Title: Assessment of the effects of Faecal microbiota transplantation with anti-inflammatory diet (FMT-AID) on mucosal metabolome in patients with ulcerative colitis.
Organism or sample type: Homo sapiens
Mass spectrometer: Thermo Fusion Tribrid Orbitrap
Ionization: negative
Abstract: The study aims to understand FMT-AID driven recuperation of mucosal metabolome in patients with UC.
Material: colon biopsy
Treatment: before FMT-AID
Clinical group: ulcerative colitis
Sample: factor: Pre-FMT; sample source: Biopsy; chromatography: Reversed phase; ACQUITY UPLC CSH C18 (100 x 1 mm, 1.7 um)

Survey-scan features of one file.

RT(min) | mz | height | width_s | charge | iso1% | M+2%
1.73 | 224.8831 | 1.3e4 | 20 | - | - | -
1.73 | 266.9467 | 1.2e4 | 7 | - | - | -
1.73 | 260.7675 | 1.1e4 | 36 | - | - | -
1.73 | 176.8842 | 1.1e4 | 25 | - | - | -
1.73 | 214.8542 | 1.1e4 | 11 | - | - | -
1.73 | 201.8706 | 1.0e4 | 21 | - | - | -
1.73 | 236.8578 | 9.3e3 | 12 | - | - | -
1.73 | 172.8712 | 9.1e3 | 20 | - | - | -
1.73 | 136.8944 | 9.1e3 | 16 | - | - | -
1.73 | 273.8741 | 8.9e3 | 14 | - | - | -
1.73 | 221.8250 | 7.7e3 | 12 | - | - | -
1.73 | 92.0077 | 7.2e3 | 11 | - | - | -
1.73 | 234.9120 | 7.1e3 | 11 | - | - | -
1.73 | 141.0556 | 6.7e3 | 21 | - | - | -
1.76 | 154.9187 | 3.1e4 | 25 | - | - | -
1.76 | 195.8060 | 3.0e4 | 23 | - | - | -
1.76 | 199.8002 | 1.6e4 | 27 | - | - | -
1.76 | 241.7935 | 1.5e4 | 21 | - | - | -
1.76 | 196.9844 | 1.0e4 | 39 | - | - | -
1.76 | 195.8196 | 9.6e3 | 23 | - | - | -
1.76 | 144.9673 | 7.0e3 | 16 | - | - | -
1.76 | 161.8423 | 6.8e3 | 16 | - | - | -
1.79 | 197.8034 | 3.8e4 | 28 | - | - | -
1.79 | 197.7779 | 3.0e4 | 58 | - | - | -
1.79 | 197.8396 | 2.1e4 | 9 | - | - | -
1.79 | 195.8420 | 1.9e4 | 27 | - | - | -
1.79 | 170.8708 | 1.5e4 | 30 | - | - | -
1.79 | 279.7673 | 1.5e4 | 25 | - | - | -
1.79 | 254.9810 | 1.0e4 | 18 | - | - | -
1.79 | 212.8572 | 1.0e4 | 14 | - | - | -
1.79 | 132.9673 | 8.7e3 | 21 | - | - | -
1.79 | 118.0508 | 7.2e3 | 37 | - | - | -
1.82 | 173.0050 | 6.5e4 | 12 | - | - | -
1.82 | 286.9254 | 6.2e4 | 11 | - | - | -
1.82 | 166.9244 | 5.5e4 | 28 | - | - | -
1.82 | 288.9225 | 5.4e4 | 12 | - | - | -
1.82 | 250.9488 | 4.2e4 | 11 | - | - | -
1.82 | 135.9019 | 3.5e4 | 39 | - | - | -
1.82 | 252.9458 | 2.5e4 | 12 | - | - | -
1.82 | 189.8710 | 2.0e4 | 27 | - | - | -
1.82 | 290.9196 | 1.8e4 | 12 | - | - | -
1.82 | 277.7702 | 1.5e4 | 27 | - | - | -
1.82 | 135.0342 | 1.4e4 | 9 | - | - | -
1.82 | 135.0139 | 1.3e4 | 14 | - | - | -
1.82 | 137.8990 | 1.1e4 | 36 | - | - | -
1.82 | 210.8424 | 1.0e4 | 11 | - | - | -
1.82 | 172.8679 | 9.1e3 | 21 | - | - | -
1.82 | 233.0083 | 8.2e3 | 23 | - | - | -
1.82 | 292.9262 | 7.9e3 | 11 | - | - | -
1.82 | 223.9021 | 6.3e3 | 11 | - | - | -
1.85 | 197.9024 | 6.2e4 | 30 | - | - | -
1.85 | 163.8469 | 4.7e4 | 27 | - | - | -
1.85 | 161.8499 | 4.4e4 | 27 | - | - | -
1.85 | 177.8448 | 3.9e4 | 30 | - | - | -
1.85 | 227.8945 | 3.8e4 | 28 | - | - | -
1.85 | 203.8444 | 3.7e4 | 25 | - | - | -
1.85 | 119.9469 | 3.4e4 | 37 | - | - | -
1.85 | 136.0282 | 3.2e4 | 14 | - | - | -
1.85 | 192.9900 | 2.9e4 | 12 | - | - | -
1.85 | 181.0367 | 2.7e4 | 14 | - | - | -
1.85 | 260.9775 | 2.3e4 | 14 | - | - | -
1.85 | 211.8309 | 1.9e4 | 27 | - | - | -
1.85 | 92.0253 | 1.7e4 | 16 | - | - | -
1.85 | 181.8373 | 1.6e4 | 9 | - | - | -
1.85 | 89.0259 | 1.5e4 | 27 | - | - | -
1.85 | 121.9439 | 1.3e4 | 30 | - | - | -
1.85 | 165.8440 | 1.3e4 | 28 | - | - | -
1.85 | 194.9871 | 1.1e4 | 7 | - | - | -
1.85 | 606.0750 | 7.9e3 | 11 | - | - | -
1.85 | 272.0076 | 7.6e3 | 16 | - | - | -
1.85 | 170.9445 | 7.1e3 | 16 | - | - | -
1.88 | 220.8555 | 9.2e4 | 11 | - | - | -
1.88 | 125.8731 | 5.8e4 | 57 | - | - | -
1.88 | 127.8702 | 3.5e4 | 55 | - | - | -
1.88 | 91.0130 | 3.1e4 | 18 | - | - | -
1.88 | 91.0017 | 2.9e4 | 16 | - | - | -
1.88 | 229.8744 | 2.8e4 | 28 | - | - | -
1.88 | 219.8566 | 2.7e4 | 7 | - | - | -
1.88 | 247.9646 | 2.6e4 | 11 | - | - | -
1.88 | 232.9149 | 1.9e4 | 34 | - | - | -
1.88 | 277.8770 | 1.5e4 | 20 | - | - | -
1.88 | 231.8714 | 9.9e3 | 23 | - | - | -
1.88 | 126.8809 | 6.3e3 | 16 | - | - | -
1.91 | 185.8751 | 8.1e4 | 9 | - | - | -
1.91 | 219.8455 | 6.9e4 | 16 | - | - | -
1.91 | 265.8511 | 6.7e4 | 27 | - | - | -
1.91 | 187.9910 | 5.1e4 | 11 | - | - | -
1.91 | 292.8711 | 4.7e4 | 11 | - | - | -
1.91 | 222.8115 | 4.5e4 | 9 | - | - | -
1.91 | 221.8426 | 4.4e4 | 14 | - | - | -
1.91 | 267.8482 | 4.2e4 | 25 | - | - | -
1.91 | 231.8808 | 3.9e4 | 12 | - | - | -
1.91 | 164.0120 | 3.8e4 | 12 | - | - | -
1.91 | 228.8461 | 3.6e4 | 9 | - | - | -
1.91 | 252.9003 | 3.1e4 | 11 | - | - | -
1.91 | 256.8222 | 3.0e4 | 11 | - | - | -
1.91 | 253.8270 | 3.0e4 | 9 | - | - | -
1.91 | 233.8778 | 2.8e4 | 11 | - | - | -
1.91 | 258.8192 | 2.7e4 | 11 | - | - | -
1.91 | 315.8335 | 2.6e4 | 11 | - | - | -
1.91 | 230.8432 | 2.5e4 | 9 | - | - | -
1.91 | 261.8135 | 2.1e4 | 9 | - | - | -
1.91 | 246.8553 | 2.1e4 | 7 | - | - | -
1.91 | 262.9292 | 2.1e4 | 11 | - | - | -
1.91 | 254.8974 | 2.0e4 | 9 | - | - | -
1.91 | 184.8788 | 1.9e4 | 9 | - | - | -
1.91 | 219.8627 | 1.9e4 | 28 | - | - | -
1.91 | 166.0090 | 1.4e4 | 11 | - | - | -
1.91 | 213.8735 | 1.2e4 | 21 | - | - | -
1.91 | 269.8452 | 7.3e3 | 14 | - | - | -
1.94 | 191.0198 | 5.5e4 | 34 | - | - | -
1.94 | 226.0123 | 4.4e4 | 14 | - | - | -
1.94 | 278.8286 | 4.1e4 | 7 | - | - | -
1.94 | 264.0741 | 3.8e4 | 12 | - | - | -
1.94 | 263.8525 | 3.8e4 | 7 | - | - | -
1.94 | 299.8293 | 3.5e4 | 5 | - | - | -
1.94 | 279.0601 | 3.2e4 | 11 | - | - | -
1.94 | 275.8800 | 3.1e4 | 32 | - | - | -
1.94 | 244.8582 | 3.0e4 | 7 | - | - | -
1.94 | 301.8263 | 2.9e4 | 5 | - | - | -
1.94 | 280.8256 | 2.4e4 | 7 | - | - | -
1.94 | 247.9943 | 2.3e4 | 12 | - | - | -
1.94 | 229.8821 | 2.2e4 | 7 | - | - | -
1.94 | 247.9848 | 2.0e4 | 12 | - | - | -
1.94 | 257.0781 | 1.9e4 | 9 | - | - | -
1.94 | 241.8922 | 1.6e4 | 119 | - | - | -
1.94 | 348.8883 | 1.6e4 | 7 | - | - | -
1.94 | 317.8307 | 1.6e4 | 12 | - | - | -
1.94 | 403.9042 | 1.4e4 | 9 | - | - | -
1.94 | 367.9275 | 1.3e4 | 12 | - | - | -
1.94 | 405.9013 | 1.3e4 | 7 | - | - | -
1.94 | 210.0174 | 9.7e3 | 9 | - | - | -
1.94 | 325.8624 | 9.6e3 | 18 | - | - | -
1.94 | 78.9187 | 6.8e3 | 18 | - | - | -
1.97 | 160.0615 | 6.2e4 | 14 | - | - | -
1.97 | 257.9934 | 5.9e4 | 16 | - | - | -
1.97 | 203.0188 | 4.0e4 | 16 | - | - | -
1.97 | 216.9853 | 4.0e4 | 12 | - | - | -
1.97 | 272.9580 | 3.7e4 | 12 | - | - | -
1.97 | 271.0063 | 2.3e4 | 14 | - | - | -
1.97 | 325.9808 | 2.0e4 | 11 | - | - | -
1.97 | 264.0102 | 2.0e4 | 14 | - | - | -
1.97 | 128.0324 | 1.8e4 | 14 | - | - | -
1.97 | 163.8974 | 1.4e4 | 7 | - | - | -
1.97 | 176.8749 | 1.3e4 | 9 | - | - | -
1.97 | 129.0323 | 1.2e4 | 11 | - | - | -
1.97 | 322.9403 | 1.2e4 | 9 | - | - | -
1.97 | 369.9245 | 1.1e4 | 11 | - | - | -
1.97 | 267.9534 | 1.1e4 | 12 | - | - | -
1.97 | 300.9025 | 9.0e3 | 14 | - | - | -
2.00 | 275.0176 | 4.7e4 | 92 | - | - | -
2.00 | 288.1204 | 2.7e4 | 20 | - | - | -
2.00 | 213.0130 | 2.7e4 | 14 | - | - | -
2.00 | 280.0689 | 2.1e4 | 27 | - | - | -
2.00 | 227.9606 | 2.0e4 | 16 | - | - | -
2.00 | 128.0197 | 1.6e4 | 12 | - | - | -
2.00 | 297.9548 | 1.1e4 | 12 | - | - | -
2.00 | 128.0515 | 1.1e4 | 9 | - | - | -
2.00 | 264.9812 | 1.0e4 | 23 | - | - | -
2.00 | 254.1165 | 8.6e3 | 7 | - | - | -
2.00 | 207.0682 | 8.0e3 | 122 | - | - | -
2.03 | 372.1051 | 7.5e4 | 16 | 1 | 16 | -
2.03 | 164.9570 | 6.0e4 | 119 | - | - | -
2.03 | 264.1372 | 2.2e4 | 25 | - | - | -
2.03 | 358.0471 | 1.5e4 | 11 | - | - | -
2.03 | 137.0355 | 7.9e3 | 36 | - | - | -
2.03 | 177.0212 | 7.7e3 | 30 | - | - | -
2.03 | 195.0511 | 6.7e3 | 41 | - | - | -
2.06 | 275.0101 | 7.6e4 | 14 | - | - | -
2.06 | 406.1047 | 2.4e4 | 11 | - | - | -
2.06 | 278.0182 | 2.0e4 | 14 | - | - | -
2.06 | 370.9982 | 1.7e4 | 12 | - | - | -
2.06 | 151.0226 | 1.4e4 | 14 | - | - | -
2.06 | 196.9853 | 1.2e4 | 9 | - | - | -
2.06 | 162.9337 | 1.1e4 | 32 | - | - | -
2.06 | 360.0991 | 1.1e4 | 7 | - | - | -
2.06 | 154.9961 | 9.1e3 | 51 | - | - | -
2.06 | 156.0301 | 9.1e3 | 398 | - | - | -
2.06 | 164.8954 | 8.1e3 | 158 | - | - | -
2.06 | 268.0441 | 7.4e3 | 12 | - | - | -
2.06 | 322.9886 | 7.3e3 | 12 | - | - | -
2.06 | 242.1763 | 7.2e3 | 7 | - | - | -
2.06 | 80.9167 | 6.4e3 | 12 | - | - | -
2.09 | 321.0154 | 5.8e4 | 14 | - | - | -
2.09 | 267.0253 | 4.5e4 | 21 | - | - | -
2.09 | 276.0178 | 2.1e4 | 14 | - | - | -
2.09 | 244.0464 | 1.8e4 | 20 | - | - | -
2.09 | 284.0257 | 1.7e4 | 16 | - | - | -
2.09 | 443.1074 | 1.7e4 | 16 | - | - | -
2.09 | 103.0035 | 1.6e4 | 137 | - | - | -
2.09 | 260.0454 | 1.1e4 | 41 | - | - | -
2.09 | 289.9369 | 1.0e4 | 44 | - | - | -
2.09 | 280.0137 | 9.0e3 | 39 | - | - | -
2.12 | 242.0073 | 9.7e4 | 16 | - | - | -
2.12 | 361.0891 | 4.3e4 | 18 | 1 | 19 | -
2.12 | 237.9946 | 3.3e4 | 16 | - | - | -
2.12 | 130.0872 | 3.1e4 | 76 | - | - | -
2.12 | 226.9276 | 1.8e4 | 117 | - | - | -
2.12 | 269.0242 | 1.5e4 | 12 | - | - | -
2.12 | 328.9958 | 1.1e4 | 16 | - | - | -
